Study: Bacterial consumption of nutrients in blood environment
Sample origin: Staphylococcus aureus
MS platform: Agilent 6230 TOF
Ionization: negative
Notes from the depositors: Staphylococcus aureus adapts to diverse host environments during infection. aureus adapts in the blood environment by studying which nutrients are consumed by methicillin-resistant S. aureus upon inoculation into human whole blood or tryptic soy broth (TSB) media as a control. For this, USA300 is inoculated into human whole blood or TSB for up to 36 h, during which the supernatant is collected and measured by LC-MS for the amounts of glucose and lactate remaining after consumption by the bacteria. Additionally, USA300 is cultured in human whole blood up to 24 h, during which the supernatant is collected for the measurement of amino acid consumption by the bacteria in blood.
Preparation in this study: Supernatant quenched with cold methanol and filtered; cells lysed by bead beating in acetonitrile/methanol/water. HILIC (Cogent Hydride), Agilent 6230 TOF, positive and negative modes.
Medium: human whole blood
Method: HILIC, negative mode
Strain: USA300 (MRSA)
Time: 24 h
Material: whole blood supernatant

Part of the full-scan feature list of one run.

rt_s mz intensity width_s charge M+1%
757 181.976 1.8e4 32 - -
757 386.897 1.0e4 54 - -
757 610.819 6.0e3 63 - -
758 182.977 9.0e3 32 - -
758 550.847 7.4e3 9 - -
759 378.138 2.5e4 5 - -
759 1021.605 1.3e4 14 - -
759 268.937 9.6e3 42 - -
759 267.940 8.4e3 26 - -
759 424.896 8.1e3 14 - -
759 300.122 6.7e3 6 - -
759 560.823 6.3e3 76 - -
759 456.869 5.9e3 7 - -
760 228.977 2.7e4 10 - -
760 172.939 1.1e4 7 - -
760 111.856 7.8e3 6 - -
760 283.939 6.8e3 26 - -
761 110.984 1.3e4 29 - -
761 186.963 9.6e3 22 - -
761 350.922 9.3e3 43 - -
761 508.866 8.0e3 41 - -
761 342.922 7.2e3 51 - -
761 550.850 6.7e3 54 - -
761 234.937 6.1e3 11 - -
762 155.977 9.0e3 31 - -
762 168.958 8.1e3 7 - -
762 250.846 6.1e3 8 - -
763 189.957 7.3e3 12 - -
763 250.851 6.6e3 22 - -
763 184.948 6.5e3 46 - -
764 249.955 2.3e4 21 - -
764 292.937 2.1e4 66 - -
764 220.963 1.4e4 22 - -
764 484.858 6.9e3 47 - -
765 190.946 1.2e4 15 - -
765 262.941 8.8e3 17 - -
765 346.905 8.2e3 29 - -
765 376.899 7.7e3 27 - -
766 246.943 6.8e3 12 - -
766 508.860 6.8e3 6 - -
766 194.965 6.7e3 15 - -
766 444.869 6.4e3 30 - -
767 281.937 9.5e3 36 - -
767 388.892 8.8e3 19 - -
767 360.911 7.1e3 15 - -
768 265.942 1.8e4 29 - -
768 412.893 1.1e4 53 - -
768 402.895 1.0e4 22 - -
768 414.888 9.4e3 66 - -
768 338.975 7.9e3 10 - -
769 306.935 2.8e4 40 - -
769 218.959 7.2e3 21 - -
769 428.882 6.5e3 27 - -
769 456.866 6.0e3 9 - -
771 294.886 9.0e3 7 - -
771 612.820 6.8e3 9 - -
771 552.822 6.3e3 16 - -
772 254.940 2.3e4 22 - -
772 1021.639 1.1e4 6 - -
772 171.834 1.1e4 20 - -
772 220.960 1.0e4 6 - -
773 164.835 1.3e4 18 - -
774 416.882 6.9e3 18 - -
775 324.927 2.1e4 41 - -
775 334.921 1.9e4 39 - -
775 340.924 1.6e4 48 1 24
775 424.887 6.6e3 22 - -
776 314.925 3.1e4 55 - -
776 358.920 1.1e4 81 - -
776 408.887 8.8e3 9 - -
776 524.838 6.2e3 25 - -
777 250.946 2.8e4 38 - -
777 299.931 8.8e3 25 - -
777 1038.013 7.8e3 7 - -
777 482.868 7.7e3 61 - -
777 382.899 6.5e3 71 - -
778 348.224 9.7e3 10 - -
778 394.897 9.3e3 172 - -
778 162.962 8.7e3 39 - -
778 216.018 7.5e3 17 - -
778 490.843 6.2e3 19 - -
779 316.929 2.8e4 47 1 14
779 399.221 1.4e4 8 - -
779 323.203 1.1e4 7 - -
779 410.893 9.3e3 28 - -
779 376.904 8.5e3 50 - -
780 308.931 1.9e4 88 - -
780 1021.594 1.3e4 8 - -
780 111.866 1.1e4 16 - -
780 283.936 7.0e3 31 - -
780 959.992 6.5e3 178 - -
780 416.892 6.4e3 6 - -
780 466.865 6.0e3 12 - -
781 318.920 1.1e4 36 - -
781 378.140 6.4e3 6 - -
781 217.017 5.9e3 8 - -
782 300.924 2.8e4 37 1 19
782 224.944 1.4e4 35 - -
782 326.920 1.2e4 41 - -
782 392.898 8.8e3 42 - -
